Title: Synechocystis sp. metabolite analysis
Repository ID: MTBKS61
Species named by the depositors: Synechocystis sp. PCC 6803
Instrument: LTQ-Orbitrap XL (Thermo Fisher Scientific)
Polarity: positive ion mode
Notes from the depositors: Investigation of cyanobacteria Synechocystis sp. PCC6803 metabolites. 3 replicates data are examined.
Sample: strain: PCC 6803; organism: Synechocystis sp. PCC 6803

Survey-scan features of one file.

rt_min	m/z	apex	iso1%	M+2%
23.32	645.165	6.5e4	28	-
23.32	620.010	5.0e4	-	-
23.32	666.155	4.6e4	-	-
23.32	1362.264	4.6e4	-	-
23.32	380.042	4.1e4	-	-
23.32	322.098	3.8e4	-	-
23.37	667.229	2.4e5	-	-
23.37	173.078	7.7e4	-	-
23.37	361.078	5.4e4	29	-
23.37	252.217	5.2e4	-	-
23.42	250.062	7.0e4	-	-
23.42	578.813	4.4e4	-	-
23.42	235.187	4.2e4	-	-
23.47	260.097	1.7e5	19	-
23.47	588.176	6.3e4	-	-
23.47	246.091	4.6e4	-	-
23.47	810.879	4.0e4	-	-
23.52	291.130	1.3e5	-	-
23.52	596.168	1.1e5	24	-
23.52	241.031	8.3e4	-	-
23.52	343.094	5.4e4	-	-
23.52	274.103	4.5e4	-	-
23.52	519.187	4.1e4	-	-
23.52	204.967	4.0e4	-	-
23.52	227.983	3.9e4	-	-
23.52	1621.827	3.4e4	-	-
23.58	605.155	8.7e4	-	-
23.58	275.084	7.6e4	-	-
23.58	211.142	5.6e4	-	-
23.63	578.120	1.4e5	-	-
23.63	542.170	9.8e4	-	-
23.63	176.562	6.9e4	-	-
23.63	185.540	5.7e4	-	-
23.63	305.532	5.6e4	-	-
23.63	1360.759	5.2e4	-	-
23.63	839.428	4.6e4	-	-
23.63	600.102	4.2e4	-	-
23.63	200.996	3.7e4	-	-
23.67	679.105	1.1e5	-	-
23.67	578.311	6.6e4	-	-
